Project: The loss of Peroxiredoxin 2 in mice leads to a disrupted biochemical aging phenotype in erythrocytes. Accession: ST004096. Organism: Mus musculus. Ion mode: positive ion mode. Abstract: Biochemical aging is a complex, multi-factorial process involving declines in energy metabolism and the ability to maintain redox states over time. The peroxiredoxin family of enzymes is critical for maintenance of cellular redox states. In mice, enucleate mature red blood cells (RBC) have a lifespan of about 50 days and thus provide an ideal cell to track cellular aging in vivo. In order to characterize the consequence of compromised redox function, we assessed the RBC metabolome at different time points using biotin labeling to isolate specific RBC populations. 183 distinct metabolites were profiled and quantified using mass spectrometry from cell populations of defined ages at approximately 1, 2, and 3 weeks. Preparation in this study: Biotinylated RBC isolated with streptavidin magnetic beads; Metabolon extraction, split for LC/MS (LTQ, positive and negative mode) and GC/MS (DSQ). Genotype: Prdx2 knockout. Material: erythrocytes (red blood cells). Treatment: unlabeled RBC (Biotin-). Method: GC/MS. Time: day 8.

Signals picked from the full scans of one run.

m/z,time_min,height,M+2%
78.7,3.56,8.3e4,-
133.3,3.56,6.5e4,-
97.1,3.56,3.1e5,-
53.1,3.56,2.8e5,-
88.0,3.56,1.8e5,-
82.1,3.56,1.3e5,-
67.0,3.56,1.1e5,-
81.1,3.56,1.1e5,-
138.9,3.56,1.1e5,-
52.3,3.56,7.3e4,-
190.6,3.57,1.0e5,-
265.1,3.58,7.0e4,-
91.2,3.58,7.1e4,-
206.3,3.58,1.2e5,-
205.6,3.59,6.4e4,-
68.5,3.59,8.5e4,-
187.3,3.61,8.9e4,-
280.4,3.62,7.5e4,-
78.9,3.62,8.9e4,-
102.5,3.63,8.9e4,-
170.3,3.63,7.2e4,-
105.2,3.63,2.6e5,-
103.2,3.63,7.7e4,-
206.1,3.63,6.3e4,-
129.1,3.64,1.5e5,-
66.1,3.64,8.6e4,-
81.0,3.64,6.5e4,-
119.3,3.64,8.1e4,-
145.1,3.65,2.0e5,-
190.6,3.65,1.1e5,-
68.1,3.65,6.9e4,-
105.0,3.66,1.5e5,-
84.1,3.66,1.1e5,-
54.1,3.66,9.4e4,-
52.2,3.66,7.9e4,-
56.1,3.66,2.8e5,-
95.8,3.67,7.7e4,-
57.1,3.67,2.0e5,-
156.3,3.67,1.1e5,-
172.0,3.67,6.7e4,-
100.1,3.67,2.1e5,-
173.2,3.67,2.0e5,18
146.5,3.67,1.9e5,-
102.1,3.67,1.2e5,-
60.1,3.67,1.1e5,-
114.2,3.67,1.0e5,-
85.1,3.67,1.0e5,-
127.4,3.67,7.6e4,-
98.1,3.67,7.4e4,-
53.0,3.67,7.2e4,-
101.2,3.67,7.2e4,-
128.0,3.68,1.5e5,-
157.2,3.68,1.2e5,-
169.9,3.68,1.1e5,-
60.9,3.68,7.4e4,-
96.1,3.69,1.2e5,-
249.2,3.70,1.8e5,-
279.7,3.70,1.3e5,-
194.1,3.70,7.3e4,-
251.2,3.70,6.9e4,-
265.2,3.70,2.9e5,28
193.1,3.70,2.4e5,-
105.1,3.70,1.3e5,-
278.8,3.70,1.1e5,-
252.3,3.70,9.9e4,-
236.2,3.70,6.3e4,-
118.1,3.70,7.1e4,-
187.2,3.71,8.7e4,-
266.1,3.71,7.9e4,-
103.0,3.72,2.8e5,-
71.8,3.72,2.4e5,-
117.1,3.72,2.4e5,-
146.1,3.72,2.2e5,-
87.1,3.72,2.1e5,-
119.0,3.72,2.1e5,-
116.1,3.72,1.9e5,-
83.1,3.72,1.5e5,-
173.2,3.72,1.5e5,-
145.1,3.72,1.4e5,-
247.1,3.72,1.1e5,-
203.1,3.72,1.1e5,-
57.1,3.72,1.0e5,-
85.0,3.72,9.7e4,-
260.9,3.72,7.8e4,-
217.4,3.72,7.0e4,-
80.8,3.72,6.6e4,-
159.0,3.72,6.3e4,-
71.1,3.72,2.8e5,-
95.0,3.72,1.9e5,-
101.1,3.72,1.0e5,-
89.0,3.72,9.1e4,-
260.0,3.72,9.0e4,-
113.2,3.72,8.1e4,-
161.1,3.72,7.9e4,-
203.8,3.72,7.5e4,-
102.1,3.72,7.4e4,-
114.3,3.72,6.6e4,-
187.6,3.75,1.3e5,-
209.2,3.76,1.2e5,-
169.9,3.77,9.4e4,-
205.9,3.77,8.0e4,-
206.5,3.78,1.1e5,-
105.1,3.78,1.0e5,-
145.8,3.78,7.6e4,-
267.1,3.78,6.4e4,-
78.1,3.79,8.1e4,-
190.3,3.80,9.1e4,-
51.1,3.80,7.6e4,-
68.3,3.80,6.4e4,-
280.5,3.80,6.7e4,-
265.3,3.80,6.5e4,-
146.3,3.81,1.3e5,-
189.2,3.82,9.5e4,-
117.1,3.82,6.6e4,-
116.1,3.83,1.4e5,-
170.3,3.83,7.1e4,-
158.1,3.83,7.0e4,-
85.8,3.85,8.6e4,-
283.1,3.85,6.8e4,-
280.9,3.85,1.8e5,-
156.2,3.86,9.1e4,-
141.7,3.86,6.4e4,-
142.2,3.86,1.3e5,-
193.1,3.87,1.6e5,-
131.1,3.87,1.1e5,-
96.0,3.87,1.1e5,-
78.1,3.88,3.0e5,-
55.2,3.88,2.1e5,-
71.1,3.88,2.0e5,-
68.2,3.88,1.0e5,-
113.0,3.88,7.3e4,-
168.2,3.88,7.1e4,-
70.1,3.88,2.4e5,-
169.1,3.88,2.3e5,-
198.3,3.88,1.6e5,-
54.2,3.88,9.7e4,-
125.2,3.88,8.6e4,-
96.9,3.88,7.9e4,-
79.0,3.88,7.6e4,-
84.1,3.89,1.2e5,-
99.4,3.89,9.7e4,-
209.1,3.89,1.1e5,-
191.2,3.90,1.8e5,-
206.5,3.90,1.2e5,-
120.1,3.91,3.0e5,-
119.1,3.91,1.2e5,-
146.4,3.91,1.3e5,-
281.6,3.91,9.4e4,-
93.0,3.91,6.5e4,-
62.7,3.91,6.3e4,-
79.2,3.92,6.8e4,-
131.5,3.93,7.3e4,-
145.7,3.94,6.4e4,-
132.7,3.94,8.7e4,-
206.6,3.94,2.1e5,-
131.2,3.95,9.2e4,-
172.2,3.95,6.5e4,-
157.1,3.96,2.6e5,-
68.4,3.96,8.4e4,-
190.3,3.96,7.8e4,-
209.3,3.96,6.4e4,-
129.3,3.96,2.6e5,-
189.2,3.96,1.1e5,-
101.1,3.96,7.5e4,-
206.0,3.98,7.1e4,-
99.4,3.98,7.6e4,-
148.8,3.99,6.7e4,-
145.3,3.99,1.2e5,-
280.8,4.01,7.2e4,-
221.1,4.01,6.3e4,-
191.4,4.02,2.1e5,-
187.7,4.02,1.2e5,-
96.1,4.02,1.0e5,-
78.2,4.04,7.4e4,-
283.2,4.04,6.3e4,-
86.1,4.05,1.1e5,-
84.1,4.05,7.9e4,-
87.2,4.06,8.0e4,-
248.0,4.06,2.2e5,-
170.0,4.07,1.4e5,-
153.4,4.07,7.1e4,-
205.1,4.08,1.5e5,-
70.5,4.08,1.3e5,-
220.3,4.08,1.1e5,-
193.1,4.08,1.0e5,-
121.0,4.08,9.0e4,-
104.3,4.08,7.9e4,-
129.1,4.08,6.8e4,-
51.2,4.08,6.7e4,-
267.2,4.08,3.0e5,-
265.2,4.08,2.1e5,-
99.3,4.08,2.1e5,-
189.2,4.08,2.0e5,-
58.1,4.08,2.0e5,-
222.2,4.08,1.9e5,-
137.0,4.08,1.9e5,11
167.6,4.08,1.7e5,-
316.2,4.08,1.7e5,12
250.2,4.08,1.3e5,-
143.9,4.08,1.3e5,-
143.0,4.08,1.3e5,-
260.6,4.08,1.2e5,-
66.1,4.08,1.2e5,-
268.2,4.08,1.1e5,-
169.1,4.08,9.7e4,-
196.2,4.08,9.4e4,-
206.3,4.08,9.1e4,-
87.0,4.08,8.9e4,-
157.1,4.08,8.9e4,-
159.1,4.08,8.8e4,-
144.8,4.09,2.9e5,-
115.1,4.09,2.9e5,-
71.2,4.09,2.6e5,-
132.1,4.09,2.5e5,-
135.1,4.09,2.2e5,-
130.1,4.09,1.7e5,-
178.0,4.09,1.6e5,13
116.1,4.09,1.6e5,-
70.0,4.09,1.6e5,-
57.1,4.09,1.4e5,-
103.0,4.09,1.4e5,-
223.4,4.09,1.2e5,-
190.2,4.09,1.0e5,-
177.1,4.09,1.0e5,-
119.1,4.09,9.8e4,-
122.1,4.09,9.5e4,-
63.1,4.09,7.6e4,-
61.1,4.09,7.5e4,-
118.1,4.09,7.4e4,-
160.1,4.09,7.3e4,-
266.8,4.09,8.1e4,-
187.6,4.10,1.2e5,-
55.1,4.11,8.5e4,-
68.2,4.11,8.2e4,-
56.1,4.11,1.7e5,-
146.2,4.11,1.2e5,-
70.4,4.11,6.8e4,-
82.1,4.11,6.5e4,-
102.0,4.12,2.2e5,-
125.0,4.12,2.0e5,-
110.1,4.12,1.3e5,-
96.0,4.13,8.5e4,-
115.0,4.14,1.2e5,-
295.1,4.15,1.2e5,-
71.6,4.16,9.3e4,-
187.2,4.16,7.8e4,-
282.2,4.17,6.6e4,-
188.3,4.17,1.7e5,-
281.2,4.18,1.7e5,-
190.3,4.19,6.7e4,-
318.3,4.19,1.3e5,-
225.0,4.20,1.3e5,-
318.1,4.20,1.1e5,-
117.0,4.20,8.9e4,-
96.0,4.20,8.5e4,-
71.4,4.22,8.3e4,-
72.0,4.22,3.0e5,-
58.1,4.22,1.3e5,-
56.1,4.22,1.2e5,-
189.1,4.22,1.0e5,-
115.9,4.22,8.0e4,-
174.2,4.22,7.1e4,-
130.0,4.22,6.6e4,-
66.0,4.23,1.1e5,-
146.2,4.24,7.8e4,-
169.8,4.24,7.2e4,-
143.2,4.24,6.3e4,-
93.1,4.24,6.3e4,-
187.6,4.25,1.8e5,-
206.2,4.25,1.1e5,-
68.6,4.26,6.7e4,-
96.3,4.27,8.3e4,-
145.5,4.27,6.5e4,-
187.9,4.29,1.5e5,-
84.0,4.30,7.5e4,-
57.1,4.30,2.0e5,-
115.9,4.30,8.3e4,-
282.2,4.31,8.8e4,-
209.1,4.31,9.8e4,-
208.2,4.32,2.4e5,-
295.0,4.32,8.6e4,-
205.5,4.33,7.7e4,-
172.9,4.34,1.3e5,-
172.4,4.34,1.1e5,-
280.7,4.34,7.2e4,-
169.8,4.34,9.8e4,-
129.3,4.36,2.8e5,-
128.5,4.36,1.9e5,-
218.2,4.36,1.3e5,-
63.0,4.36,1.1e5,-
62.1,4.36,7.2e4,-
176.1,4.36,7.0e4,-
104.1,4.36,7.0e4,-
60.1,4.36,2.9e5,-
144.0,4.36,2.8e5,-
203.2,4.36,2.8e5,26
114.2,4.36,2.6e5,-
56.2,4.36,2.5e5,-
105.0,4.36,1.9e5,-
113.1,4.36,1.8e5,-
151.1,4.36,1.8e5,-
142.9,4.36,1.8e5,-
64.9,4.36,1.4e5,-
94.1,4.36,1.3e5,-
53.0,4.36,1.2e5,-
187.1,4.36,9.6e4,-
217.4,4.36,9.1e4,-
85.3,4.36,8.4e4,-
54.0,4.36,8.4e4,-
84.7,4.36,7.4e4,-
51.2,4.37,2.0e5,-
86.1,4.37,1.9e5,-
187.6,4.37,1.5e5,-
99.2,4.37,1.0e5,-
143.6,4.37,9.2e4,-
206.1,4.37,8.1e4,-
170.2,4.38,8.4e4,-
78.1,4.41,9.7e4,-
222.2,4.43,9.6e4,-
84.1,4.46,6.5e4,-
100.0,4.46,1.4e5,-
272.1,4.46,1.4e5,-
70.5,4.46,8.0e4,-
191.2,4.47,2.1e5,-
318.2,4.47,1.9e5,-
70.0,4.47,1.1e5,-
71.3,4.47,1.0e5,-
102.2,4.47,9.3e4,-
242.2,4.47,8.7e4,-
55.2,4.47,7.4e4,-
177.0,4.47,6.6e4,-
225.1,4.47,2.7e5,19
58.0,4.47,1.1e5,-
102.1,4.47,9.6e4,-
190.6,4.47,8.2e4,-
117.1,4.47,7.3e4,-
319.1,4.47,6.8e4,-
209.1,4.48,1.1e5,-
119.0,4.48,9.6e4,-
96.2,4.49,7.7e4,-
159.3,4.49,6.3e4,-
132.0,4.50,1.1e5,-
102.0,4.50,1.1e5,-
116.0,4.50,6.3e4,-
86.1,4.51,1.1e5,-
118.1,4.51,8.7e4,-
146.1,4.54,1.0e5,-
86.1,4.54,6.3e4,-
120.1,4.55,1.1e5,-
116.2,4.55,7.9e4,-
56.1,4.58,9.4e4,-
66.0,4.61,1.7e5,-
189.3,4.61,9.1e4,-
71.1,4.61,6.3e4,-
149.2,4.61,1.8e5,-
59.1,4.61,1.4e5,-
133.1,4.61,1.2e5,-
218.3,4.61,9.2e4,-
130.5,4.61,8.9e4,-
145.3,4.62,1.3e5,-
209.1,4.62,1.0e5,-
58.2,4.62,9.1e4,-
131.2,4.62,9.0e4,-
57.2,4.62,6.4e4,-
191.1,4.62,1.3e5,-
70.0,4.64,7.4e4,-
162.9,4.65,8.6e4,-
278.1,4.65,6.9e4,-
133.0,4.65,1.1e5,-
190.1,4.65,9.0e4,-
167.2,4.65,6.3e4,-
193.1,4.68,8.5e4,-
206.1,4.68,8.0e4,-
267.1,4.68,6.7e4,-
52.2,4.68,8.4e4,-
96.9,4.69,6.7e4,-
202.4,4.69,7.8e4,-
141.8,4.70,2.5e5,-
101.2,4.70,2.1e5,-
140.9,4.70,1.2e5,-
187.4,4.70,1.1e5,-
60.1,4.70,7.0e4,-
142.4,4.70,1.7e5,-
100.8,4.70,1.5e5,-
61.1,4.70,7.5e4,-
126.4,4.73,2.5e5,-
119.3,4.73,2.2e5,-
196.2,4.73,1.0e5,-
221.3,4.73,6.7e4,-
68.3,4.73,2.1e5,-
270.3,4.73,1.8e5,-
131.1,4.73,1.7e5,-
107.0,4.73,1.3e5,-
193.2,4.73,1.3e5,-
104.1,4.73,1.3e5,-
97.2,4.73,1.2e5,-
144.3,4.73,1.1e5,-
125.1,4.73,9.4e4,-
50.3,4.73,8.6e4,-
195.1,4.73,8.2e4,-
